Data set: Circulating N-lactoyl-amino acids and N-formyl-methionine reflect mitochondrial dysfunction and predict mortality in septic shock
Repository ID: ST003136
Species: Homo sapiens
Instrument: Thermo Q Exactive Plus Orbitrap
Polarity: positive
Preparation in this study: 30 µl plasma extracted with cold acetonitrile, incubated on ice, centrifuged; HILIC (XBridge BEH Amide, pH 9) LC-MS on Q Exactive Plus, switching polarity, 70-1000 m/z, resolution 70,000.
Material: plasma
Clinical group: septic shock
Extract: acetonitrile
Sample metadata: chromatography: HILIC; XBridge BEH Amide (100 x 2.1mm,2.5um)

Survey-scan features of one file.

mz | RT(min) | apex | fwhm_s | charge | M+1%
74.024 | 4.12 | 1.4e5 | 8 | - | -
117.113 | 4.12 | 1.3e5 | 12 | - | -
780.552 | 4.12 | 1.3e5 | 13 | 1 | 47
105.070 | 4.12 | 1.2e5 | 7 | - | -
428.172 | 4.12 | 1.2e5 | 5 | - | -
321.180 | 4.12 | 1.2e5 | 8 | - | -
479.127 | 4.12 | 1.2e5 | 5 | - | -
134.117 | 4.12 | 1.1e5 | 44 | - | -
784.581 | 4.12 | 9.8e4 | 7 | - | -
104.062 | 4.12 | 9.2e4 | 6 | - | -
806.567 | 4.12 | 9.2e4 | 14 | 1 | 52
431.182 | 4.12 | 8.8e4 | 5 | - | -
158.117 | 4.12 | 8.2e4 | 8 | - | -
668.398 | 4.12 | 7.4e4 | 6 | - | -
808.583 | 4.12 | 7.2e4 | 14 | - | -
358.115 | 4.12 | 7.1e4 | 7 | - | -
417.165 | 4.12 | 6.9e4 | 8 | - | -
314.149 | 4.12 | 6.9e4 | 12 | - | -
164.070 | 4.12 | 6.8e4 | 8 | - | -
810.598 | 4.12 | 6.7e4 | 18 | 1 | 71
244.063 | 4.12 | 6.1e4 | 6 | - | -
122.060 | 4.12 | 6.0e4 | 56 | - | -
285.123 | 4.12 | 5.8e4 | 13 | - | -
654.228 | 4.12 | 5.5e4 | 9 | - | -
145.076 | 4.12 | 5.4e4 | 9 | - | -
116.082 | 4.12 | 5.2e4 | 19 | - | -
133.097 | 4.12 | 4.6e4 | 9 | - | -
104.049 | 4.12 | 4.5e4 | 5 | - | -
456.212 | 4.12 | 4.4e4 | 14 | - | -
317.160 | 4.12 | 4.2e4 | 14 | - | -
327.008 | 4.12 | 3.9e4 | 51 | - | -
457.161 | 4.12 | 3.2e4 | 14 | - | -
253.056 | 4.14 | 7.9e5 | 8 | 1 | 13
247.048 | 4.14 | 6.2e5 | 7 | 1 | 11
192.105 | 4.14 | 6.1e5 | 7 | - | -
593.333 | 4.14 | 4.9e5 | 8 | 1 | 37
851.004 | 4.14 | 4.7e5 | 6 | 1 | 40
397.111 | 4.14 | 2.2e5 | 8 | - | -
281.113 | 4.14 | 2.1e5 | 5 | - | -
191.085 | 4.14 | 1.9e5 | 7 | - | -
234.167 | 4.14 | 1.9e5 | 6 | - | -
666.383 | 4.14 | 1.8e5 | 7 | - | -
534.312 | 4.14 | 1.6e5 | 5 | - | -
359.111 | 4.14 | 1.6e5 | 7 | - | -
174.055 | 4.14 | 1.6e5 | 8 | - | -
303.095 | 4.14 | 1.3e5 | 5 | - | -
236.170 | 4.14 | 1.3e5 | 7 | - | -
302.196 | 4.14 | 1.2e5 | 7 | - | -
440.116 | 4.14 | 1.0e5 | 6 | - | -
226.024 | 4.14 | 1.0e5 | 9 | - | -
150.055 | 4.14 | 9.3e4 | 7 | - | -
275.123 | 4.14 | 8.5e4 | 6 | - | -
786.599 | 4.14 | 8.5e4 | 18 | 1 | 79
175.119 | 4.14 | 8.5e4 | 14 | - | -
115.075 | 4.14 | 7.1e4 | 11 | - | -
214.047 | 4.14 | 6.1e4 | 6 | - | -
315.993 | 4.14 | 6.1e4 | 5 | - | -
513.299 | 4.14 | 6.0e4 | 8 | - | -
399.325 | 4.14 | 5.7e4 | 9 | - | -
463.085 | 4.14 | 5.7e4 | 7 | - | -
358.999 | 4.14 | 5.6e4 | 7 | - | -
685.924 | 4.14 | 4.9e4 | 5 | - | -
71.060 | 4.14 | 4.6e4 | 76 | - | -
349.052 | 4.14 | 4.4e4 | 9 | - | -
399.346 | 4.14 | 3.6e4 | 19 | - | -
646.415 | 4.16 | 3.4e5 | 7 | 1 | 40
651.370 | 4.16 | 2.0e5 | 7 | 1 | 38
214.143 | 4.16 | 1.7e5 | 8 | - | -
291.031 | 4.16 | 1.7e5 | 11 | - | -
451.135 | 4.16 | 1.6e5 | 9 | - | -
795.471 | 4.16 | 1.1e5 | 5 | - | -
261.094 | 4.16 | 1.1e5 | 7 | - | -
110.071 | 4.16 | 9.8e4 | 31 | - | -
673.352 | 4.16 | 8.6e4 | 6 | - | -
702.951 | 4.16 | 8.4e4 | 6 | - | -
138.013 | 4.16 | 8.1e4 | 12 | - | -
380.256 | 4.16 | 6.7e4 | 23 | - | -
490.285 | 4.18 | 3.7e5 | 5 | 1 | 20
664.368 | 4.18 | 2.7e5 | 7 | 1 | 40
296.149 | 4.18 | 1.8e5 | 11 | - | -
268.008 | 4.18 | 1.3e5 | 7 | - | -
226.082 | 4.18 | 1.1e5 | 7 | - | -
333.078 | 4.18 | 8.9e4 | 12 | - | -
154.061 | 4.18 | 8.0e4 | 5 | - | -
135.003 | 4.18 | 7.1e4 | 13 | - | -
120.038 | 4.18 | 7.0e4 | 6 | - | -
613.298 | 4.18 | 5.8e4 | 5 | - | -
629.389 | 4.18 | 5.7e4 | 5 | - | -
608.315 | 4.18 | 5.2e4 | 14 | - | -
290.035 | 4.18 | 4.5e4 | 9 | - | -
304.211 | 4.18 | 4.4e4 | 16 | - | -
112.076 | 4.18 | 3.9e4 | 62 | - | -
446.259 | 4.20 | 7.1e5 | 5 | 1 | 22
173.092 | 4.20 | 1.7e5 | 8 | - | -
87.093 | 4.20 | 1.0e5 | 6 | - | -
495.147 | 4.20 | 7.0e4 | 6 | - | -
96.922 | 4.20 | 6.5e4 | 5 | - | -
323.160 | 4.20 | 4.3e4 | 7 | - | -
233.150 | 4.20 | 3.5e4 | 5 | - | -
256.118 | 4.20 | 3.5e4 | 5 | - | -
